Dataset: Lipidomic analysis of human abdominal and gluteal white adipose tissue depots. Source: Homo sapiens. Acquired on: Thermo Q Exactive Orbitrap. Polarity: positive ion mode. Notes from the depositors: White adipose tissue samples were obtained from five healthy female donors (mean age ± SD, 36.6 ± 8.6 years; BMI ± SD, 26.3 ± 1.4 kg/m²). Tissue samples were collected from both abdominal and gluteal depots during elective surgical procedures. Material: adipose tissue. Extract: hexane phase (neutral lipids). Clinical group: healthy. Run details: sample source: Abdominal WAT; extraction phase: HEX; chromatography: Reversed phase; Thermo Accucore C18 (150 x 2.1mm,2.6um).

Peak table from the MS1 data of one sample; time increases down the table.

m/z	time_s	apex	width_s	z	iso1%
258.2432	140	4.7e4	21	-	-
288.2901	140	3.4e4	32	-	-
424.3639	142	1.1e6	16	1	25
323.2221	142	1.6e5	13	-	-
287.2221	142	1.3e5	13	-	-
407.3370	142	5.7e4	13	-	-
485.3475	142	5.4e4	11	-	-
507.3308	142	5.3e4	11	-	-
446.3484	142	3.4e4	35	-	-
316.1548	142	3.3e4	13	-	-
722.5945	142	3.3e4	27	-	-
380.3376	145	7.7e5	16	1	24
685.4938	145	3.7e5	550	-	-
363.3109	145	2.2e5	19	-	-
486.3795	145	1.7e5	19	-	-
441.3214	145	1.6e5	16	-	-
305.2691	145	4.3e4	19	-	-
404.3014	145	3.8e4	69	-	-
261.0928	145	3.6e4	40	-	-
368.2201	145	3.6e4	13	-	-
448.3637	145	3.5e4	40	-	-
373.2754	145	3.2e4	19	-	-
553.4151	148	4.5e5	507	-	-
463.3037	148	9.6e4	13	-	-
293.2479	148	7.9e4	24	-	-
458.3338	148	7.1e4	13	-	-
329.2801	148	5.9e4	150	-	-
646.4540	148	5.8e4	48	-	-
305.2470	148	4.4e4	88	-	-
376.3249	148	4.1e4	83	-	-
862.7861	148	3.8e4	40	-	-
872.7715	148	3.8e4	69	-	-
596.4379	150	1.4e6	560	-	-
397.2954	150	5.5e5	16	1	26
336.3112	150	4.1e5	16	1	18
442.3533	150	2.7e5	16	1	28
417.3017	150	2.4e5	507	-	-
340.2488	150	2.1e5	13	-	-
419.2774	150	1.4e5	16	-	-
265.1803	150	1.4e5	13	-	-
368.2801	150	1.1e5	13	-	-
624.4416	150	7.8e4	107	-	-
271.1544	150	7.3e4	21	-	-
668.4688	150	4.5e4	66	-	-
484.3449	150	4.4e4	59	-	-
356.2787	150	4.4e4	29	-	-
372.0664	150	4.1e4	56	-	-
552.3944	150	4.0e4	85	-	-
794.7223	150	3.9e4	83	-	-
369.8876	150	3.6e4	56	-	-
712.6085	150	3.5e4	61	-	-
398.3271	153	4.4e5	16	1	22
307.1908	153	3.2e5	11	-	-
375.2510	153	2.9e5	16	1	19
352.2474	153	2.3e5	13	-	-
377.3101	153	6.3e4	174	-	-
291.2317	153	4.7e4	32	-	-
712.0076	153	4.0e4	27	-	-
388.2620	156	1.2e6	11	1	22
330.3370	156	2.3e5	171	-	-
331.2247	156	1.6e5	16	-	-
486.8682	156	6.2e4	136	-	-
726.6241	156	5.1e4	155	-	-
560.4167	156	5.0e4	21	-	-
320.3163	156	4.3e4	13	-	-
646.9573	156	3.7e4	13	-	-
509.8758	156	3.2e4	24	-	-
326.2692	158	9.9e4	19	-	-
670.5627	158	5.0e4	144	-	-
311.2948	161	2.8e5	11	-	-
356.3528	161	1.4e5	16	-	-
299.2221	161	9.4e4	13	-	-
333.2762	161	7.5e4	11	-	-
342.3735	161	7.5e4	53	-	-
440.3178	161	4.8e4	91	-	-
508.3694	161	3.8e4	96	-	-
448.4157	164	2.1e5	16	-	-
706.4539	164	8.7e4	11	-	-
427.2461	164	5.8e4	67	-	-
668.9701	164	3.6e4	16	-	-
315.2729	164	3.4e4	13	-	-
492.8662	166	6.7e4	152	-	-
462.3309	166	4.8e4	11	-	-
251.0471	169	6.0e5	13	1	14
408.2305	169	3.1e5	13	1	27
363.1723	169	1.1e5	13	-	-
428.3376	169	8.0e4	21	-	-
385.1540	169	6.8e4	29	-	-
548.3470	169	5.0e4	120	-	-
370.1291	169	3.8e4	21	-	-
602.4282	172	9.5e4	112	-	-
426.3247	172	5.5e4	139	-	-
384.3113	172	5.5e4	32	-	-
333.3349	172	4.0e4	40	-	-
328.0818	172	3.9e4	50	-	-
336.1290	172	3.6e4	35	-	-
463.1314	174	2.1e5	24	1	44
480.1580	174	1.4e5	24	1	41
377.3267	174	1.2e5	224	-	-
508.1895	174	1.2e5	21	-	-
